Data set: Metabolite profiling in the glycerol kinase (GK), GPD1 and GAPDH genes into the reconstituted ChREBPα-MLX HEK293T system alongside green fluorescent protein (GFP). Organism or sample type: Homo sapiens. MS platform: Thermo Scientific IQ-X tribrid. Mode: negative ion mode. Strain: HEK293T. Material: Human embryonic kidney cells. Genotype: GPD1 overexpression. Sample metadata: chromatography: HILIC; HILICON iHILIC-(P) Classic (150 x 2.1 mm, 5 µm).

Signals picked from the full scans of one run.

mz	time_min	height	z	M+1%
149.045	7.31	2.1e4	-	-
239.140	7.31	2.0e4	-	-
84.045	7.31	2.0e4	-	-
103.004	7.31	1.9e4	-	-
309.171	7.31	1.9e4	-	-
239.077	7.31	1.8e4	-	-
302.055	7.31	1.8e4	-	-
357.141	7.31	1.6e4	-	-
188.093	7.31	1.6e4	-	-
272.150	7.31	1.6e4	-	-
221.066	7.31	1.6e4	-	-
399.046	7.31	1.5e4	-	-
238.108	7.31	1.4e4	-	-
170.082	7.31	1.4e4	-	-
154.947	7.31	1.4e4	-	-
308.186	7.31	1.3e4	-	-
400.043	7.34	5.5e4	-	-
245.078	7.34	5.3e4	-	-
260.023	7.34	5.2e4	-	-
73.791	7.34	3.9e4	-	-
265.019	7.34	2.9e4	-	-
334.021	7.34	2.6e4	-	-
307.034	7.34	2.5e4	-	-
323.087	7.34	2.4e4	-	-
241.012	7.34	2.3e4	-	-
365.051	7.34	2.2e4	-	-
391.147	7.34	2.2e4	-	-
87.822	7.34	2.1e4	-	-
88.259	7.34	1.9e4	-	-
245.125	7.34	1.7e4	-	-
291.083	7.34	1.7e4	-	-
102.028	7.34	1.7e4	-	-
343.995	7.34	1.2e4	-	-
331.555	7.36	1.6e5	2	27
200.056	7.36	1.5e5	1	9
434.037	7.36	1.2e5	1	17
926.256	7.36	8.9e4	1	35
185.057	7.36	6.0e4	-	-
168.018	7.36	5.3e4	-	-
87.045	7.36	4.4e4	-	-
174.077	7.36	3.9e4	-	-
152.044	7.36	3.4e4	-	-
73.792	7.36	2.4e4	-	-
162.023	7.36	2.4e4	-	-
203.067	7.36	1.9e4	-	-
543.163	7.36	1.8e4	-	-
171.066	7.36	1.7e4	-	-
299.087	7.39	9.0e4	-	-
283.114	7.39	6.5e4	-	-
117.056	7.39	2.1e4	-	-
376.044	7.39	2.0e4	-	-
649.304	7.41	1.3e5	1	24
261.132	7.41	7.9e4	-	-
89.037	7.41	7.5e4	-	-
392.201	7.41	6.3e4	-	-
345.143	7.41	5.7e4	-	-
131.059	7.41	5.2e4	-	-
166.039	7.41	4.5e4	-	-
411.165	7.41	4.3e4	-	-
97.028	7.41	3.9e4	-	-
565.107	7.41	2.8e4	-	-
158.057	7.41	2.5e4	-	-
168.036	7.41	1.6e4	-	-
921.220	7.41	1.5e4	-	-
297.108	7.41	1.4e4	-	-
644.267	7.43	9.9e4	1	27
376.101	7.43	8.6e4	1	11
775.337	7.43	7.2e4	-	-
217.119	7.43	7.0e4	-	-
409.105	7.43	4.3e4	-	-
277.038	7.43	3.3e4	-	-
324.094	7.43	3.1e4	-	-
239.082	7.43	2.5e4	-	-
381.110	7.43	2.2e4	-	-
261.064	7.43	2.1e4	-	-
132.041	7.43	1.4e4	-	-
428.109	7.46	1.1e5	-	-
125.001	7.46	8.5e4	-	-
368.088	7.46	8.1e4	-	-
603.158	7.46	7.5e4	-	-
694.248	7.46	6.2e4	-	-
130.066	7.46	5.7e4	-	-
293.099	7.46	5.1e4	-	-
375.154	7.46	1.4e4	-	-
299.101	7.48	2.0e5	-	-
226.048	7.48	1.2e5	-	-
145.051	7.48	6.6e4	-	-
152.996	7.48	5.6e4	-	-
316.116	7.48	5.3e4	-	-
181.027	7.48	2.1e4	-	-
230.019	7.48	2.0e4	-	-
207.051	7.48	1.3e4	-	-
653.139	7.51	2.2e5	1	33
328.058	7.51	2.0e5	1	10
98.025	7.51	1.4e5	-	-
134.047	7.51	1.3e5	-	-
179.046	7.51	1.0e5	-	-
257.078	7.51	8.6e4	-	-
114.902	7.51	6.5e4	-	-
126.031	7.51	6.1e4	-	-
305.045	7.51	5.2e4	-	-
172.958	7.51	5.1e4	-	-
104.035	7.51	4.9e4	-	-
255.233	7.51	4.6e4	-	-
91.029	7.51	4.4e4	-	-
431.091	7.51	4.3e4	-	-
262.985	7.51	3.7e4	-	-
96.977	7.51	3.7e4	-	-
116.900	7.51	3.4e4	-	-
135.045	7.51	3.4e4	-	-
126.056	7.51	3.3e4	-	-
188.962	7.51	3.2e4	-	-
283.264	7.51	3.0e4	-	-
260.088	7.51	2.9e4	-	-
110.025	7.51	2.8e4	-	-
135.945	7.51	2.8e4	-	-
84.009	7.51	2.7e4	-	-
118.993	7.51	2.6e4	-	-
123.045	7.51	2.6e4	-	-
212.075	7.51	2.5e4	-	-
157.014	7.51	2.3e4	-	-
167.046	7.51	2.3e4	-	-
141.067	7.51	2.2e4	-	-
274.104	7.51	2.0e4	-	-
133.014	7.51	2.0e4	-	-
136.042	7.51	2.0e4	-	-
173.057	7.51	1.8e4	-	-
96.985	7.51	1.7e4	-	-
140.047	7.51	1.6e4	-	-
228.099	7.51	1.6e4	-	-
321.087	7.51	1.6e4	-	-
76.520	7.53	2.1e5	-	-
135.541	7.53	1.9e5	-	-
129.541	7.53	1.8e5	-	-
254.078	7.53	1.6e5	-	-
143.046	7.53	1.6e5	-	-
80.965	7.53	1.5e5	-	-
651.115	7.53	1.3e5	1	26
153.067	7.53	9.6e4	-	-
160.007	7.53	8.7e4	-	-
635.141	7.53	8.7e4	1	30
402.164	7.53	8.4e4	-	-
153.532	7.53	7.7e4	-	-
91.030	7.53	6.0e4	-	-
552.057	7.53	5.4e4	-	-
111.020	7.53	5.1e4	-	-
262.086	7.53	4.8e4	-	-
197.057	7.53	4.3e4	-	-
304.664	7.53	4.3e4	-	-
307.497	7.53	3.5e4	-	-
91.040	7.53	3.5e4	-	-
171.077	7.53	3.2e4	-	-
100.077	7.53	3.0e4	-	-
76.770	7.53	2.9e4	-	-
210.088	7.53	2.8e4	-	-
158.082	7.53	2.4e4	-	-
189.054	7.53	2.3e4	-	-
148.040	7.53	2.3e4	-	-
94.982	7.53	2.2e4	-	-
304.061	7.53	2.0e4	-	-
75.028	7.53	1.5e4	-	-
157.123	7.58	1.4e4	-	-
105.997	7.58	1.4e4	-	-
98.967	7.60	1.9e5	-	-
84.045	7.60	1.1e5	-	-
82.030	7.60	8.3e4	-	-
85.004	7.60	6.5e4	-	-
88.004	7.60	6.0e4	-	-
95.025	7.60	5.6e4	-	-
611.144	7.60	3.7e4	-	-
124.040	7.60	2.8e4	-	-
329.087	7.60	2.6e4	-	-
123.056	7.60	2.1e4	-	-
712.138	7.60	1.9e4	-	-
345.035	7.60	1.8e4	-	-
117.075	7.60	1.8e4	-	-
126.020	7.60	1.3e4	-	-
118.897	7.60	1.3e4	-	-
101.072	7.63	1.3e5	-	-
125.036	7.63	1.3e5	1	8
204.051	7.63	8.1e4	-	-
330.071	7.63	7.5e4	-	-
129.019	7.63	7.1e4	-	-
85.029	7.63	6.5e4	-	-
314.097	7.63	5.0e4	-	-
86.025	7.63	4.8e4	-	-
129.032	7.63	4.4e4	-	-
183.018	7.63	4.2e4	-	-
222.044	7.63	3.8e4	-	-
99.056	7.63	3.7e4	-	-
391.043	7.63	3.7e4	-	-
392.027	7.63	3.6e4	-	-
115.051	7.63	3.6e4	-	-
146.514	7.63	3.5e4	-	-
187.072	7.63	3.4e4	-	-
145.580	7.63	3.0e4	-	-
103.053	7.63	2.9e4	-	-
77.970	7.63	2.4e4	-	-
250.093	7.63	2.3e4	-	-
91.022	7.63	2.2e4	-	-
315.069	7.63	2.0e4	-	-
94.030	7.63	2.0e4	-	-
331.055	7.65	2.2e5	1	12
200.056	7.65	1.8e5	1	11
267.072	7.65	1.7e5	-	-
969.184	7.65	1.6e5	1	33
315.081	7.65	1.2e5	-	-
184.002	7.65	8.5e4	-	-
97.041	7.65	5.0e4	-	-
168.028	7.65	4.6e4	-	-
434.124	7.65	3.1e4	-	-
167.044	7.65	2.7e4	-	-
116.900	7.65	2.3e4	-	-
265.083	7.65	2.1e4	-	-
314.085	7.65	2.0e4	-	-
162.041	7.65	1.8e4	-	-
97.029	7.65	1.6e4	-	-
70.030	7.65	1.5e4	-	-
96.009	7.68	1.7e5	-	-
808.170	7.68	1.5e5	-	-
105.002	7.68	9.6e4	-	-
687.106	7.68	5.7e4	-	-
73.567	7.68	5.5e4	-	-
847.110	7.68	5.4e4	-	-
102.028	7.68	2.9e4	-	-
831.135	7.68	2.4e4	-	-
209.012	7.68	1.3e4	-	-
247.039	7.70	8.6e4	-	-
172.025	7.70	7.2e4	-	-
698.078	7.70	4.3e4	-	-
183.041	7.70	2.6e4	-	-
73.567	7.72	6.4e4	-	-
73.568	7.72	4.5e4	-	-
159.030	7.72	3.7e4	-	-
576.030	7.72	2.7e4	-	-
408.012	7.72	1.8e4	-	-
127.040	7.72	1.7e4	-	-
291.083	7.72	1.5e4	-	-
558.064	7.72	1.5e4	-	-
578.009	7.75	2.9e4	-	-
787.117	7.75	1.3e4	-	-
837.149	7.77	1.3e5	1	42
795.139	7.77	4.8e4	1	31
193.018	7.77	3.0e4	-	-
715.102	7.77	2.6e4	-	-
89.021	7.77	2.6e4	-	-
196.023	7.80	2.3e4	-	-
71.014	7.82	1.0e5	-	-
96.993	7.82	5.4e4	-	-
211.997	7.82	4.5e4	-	-
70.030	7.82	3.4e4	-	-
169.986	7.82	2.9e4	-	-
387.045	7.82	2.7e4	-	-
448.168	7.82	2.1e4	-	-
154.012	7.82	2.1e4	-	-
345.034	7.82	2.0e4	-	-
89.037	7.82	1.8e4	-	-
196.073	7.82	1.8e4	-	-
174.650	7.82	1.7e4	-	-
173.434	7.82	1.6e4	-	-
329.060	7.82	1.6e4	-	-
164.011	7.82	1.5e4	-	-
519.081	7.82	1.5e4	-	-
133.027	7.82	1.4e4	-	-
149.035	7.82	1.3e4	-	-
468.129	7.85	1.4e5	1	19
102.020	7.87	2.1e5	1	3
131.035	7.87	1.4e5	-	-
243.098	7.87	6.8e4	1	13
116.960	7.87	6.5e4	-	-
213.017	7.87	5.1e4	-	-
72.009	7.87	4.8e4	-	-
87.045	7.87	3.0e4	-	-
75.022	7.87	2.1e4	-	-
308.099	7.90	8.8e4	1	15
173.009	7.90	7.4e4	-	-
247.093	7.90	5.0e4	-	-
111.009	7.90	4.9e4	-	-
144.030	7.90	4.8e4	-	-
86.025	7.90	4.0e4	-	-
90.986	7.90	4.0e4	-	-
84.045	7.90	3.6e4	-	-
435.999	7.90	3.4e4	-	-
580.121	7.90	2.3e4	-	-
183.974	7.90	1.8e4	-	-
283.105	7.90	1.6e4	-	-
202.036	7.90	1.6e4	-	-
197.012	7.90	1.4e4	-	-
290.088	7.90	1.2e4	-	-
162.041	7.92	4.3e4	-	-
113.038	7.92	3.6e4	-	-
102.038	7.92	1.8e4	-	-
218.067	7.92	1.3e4	-	-
113.024	7.95	1.9e5	1	5
146.028	7.95	1.7e5	-	-
157.014	7.95	1.5e5	-	-
437.960	7.95	9.8e4	1	13
177.040	7.95	7.9e4	-	-
381.043	7.95	7.8e4	-	-
217.083	7.95	3.1e4	-	-
254.698	7.95	2.2e4	-	-
202.946	7.95	1.5e4	-	-
229.998	7.95	1.3e4	-	-
227.974	7.95	1.3e4	-	-
337.094	8.00	6.2e4	-	-
373.084	8.00	3.3e4	-	-
450.173	8.00	3.3e4	1	19
739.216	8.00	2.8e4	-	-
134.925	8.00	2.1e4	-	-
621.027	8.00	1.7e4	-	-
703.225	8.00	1.4e4	-	-
731.256	8.02	1.9e5	1	21
218.035	8.02	1.7e5	1	6
397.114	8.02	1.5e5	1	10
445.091	8.02	1.3e5	-	-
306.051	8.02	1.1e5	-	-
228.064	8.02	1.0e5	-	-
763.246	8.02	9.7e4	-	-
272.090	8.02	8.9e4	1	12
243.027	8.02	8.8e4	1	7
591.196	8.02	6.6e4	1	21
257.091	8.02	6.4e4	1	8
233.078	8.02	5.2e4	-	-
200.069	8.02	5.0e4	-	-
914.322	8.02	3.5e4	-	-
343.091	8.02	3.2e4	-	-
612.170	8.02	2.5e4	-	-
140.012	8.02	2.4e4	-	-
584.167	8.02	2.4e4	-	-
271.106	8.02	2.3e4	-	-
365.125	8.02	2.1e4	-	-
774.263	8.02	2.1e4	-	-
489.117	8.02	2.1e4	-	-
269.089	8.02	2.1e4	-	-
229.059	8.02	1.7e4	-	-
608.211	8.02	1.6e4	-	-
328.128	8.02	1.5e4	-	-
795.236	8.02	1.5e4	-	-
278.046	8.02	1.3e4	-	-
242.080	8.05	1.1e5	1	9
903.270	8.05	7.4e4	-	-
752.193	8.05	5.7e4	-	-
226.048	8.05	2.8e4	-	-
123.993	8.05	2.3e4	-	-
184.038	8.05	2.2e4	-	-
138.980	8.05	1.9e4	-	-
288.084	8.05	1.9e4	-	-
167.035	8.05	1.8e4	-	-
174.947	8.05	1.7e4	-	-
209.070	8.05	1.6e4	-	-
537.138	8.07	1.6e5	1	15
307.114	8.07	1.3e5	1	12
103.004	8.07	1.1e5	-	-
569.128	8.07	9.2e4	-	-
892.217	8.07	8.7e4	-	-
275.017	8.07	1.8e4	-	-
193.035	8.07	1.5e4	-	-
881.165	8.10	1.2e5	1	24
479.128	8.10	4.8e4	-	-
300.049	8.10	4.6e4	-	-
661.156	8.10	1.8e4	-	-
288.929	8.10	1.3e4	-	-
73.029	8.12	1.6e5	-	-
515.033	8.12	1.1e5	1	12
212.962	8.12	1.0e5	-	-
250.973	8.12	8.5e4	-	-
248.984	8.12	6.3e4	-	-
478.090	8.12	5.7e4	1	20
99.009	8.12	5.6e4	-	-
152.996	8.12	5.2e4	-	-
870.112	8.12	5.1e4	-	-
85.755	8.12	4.9e4	-	-
85.756	8.12	3.8e4	-	-
80.963	8.12	2.5e4	-	-
170.416	8.12	1.8e4	-	-
472.062	8.12	1.8e4	-	-
171.599	8.12	1.8e4	-	-
564.041	8.12	1.6e4	-	-
174.999	8.12	1.4e4	-	-
351.006	8.15	2.2e5	1	6
366.965	8.15	9.0e4	-	-
208.962	8.15	7.2e4	-	-
197.003	8.15	6.1e4	-	-
350.009	8.15	5.0e4	-	-
640.142	8.15	4.8e4	-	-
380.976	8.15	4.5e4	-	-
192.988	8.15	4.3e4	-	-
225.099	8.15	3.7e4	-	-
552.989	8.15	3.6e4	-	-
538.979	8.15	3.4e4	-	-
359.168	8.15	2.7e4	-	-
365.002	8.15	2.4e4	-	-
537.015	8.15	2.2e4	-	-
229.083	8.15	1.9e4	-	-
84.009	8.15	1.8e4	-	-
523.019	8.15	1.8e4	-	-
71.014	8.15	1.5e4	-	-
410.027	8.15	1.4e4	-	-
163.025	8.15	1.3e4	-	-
437.161	8.15	1.3e4	-	-
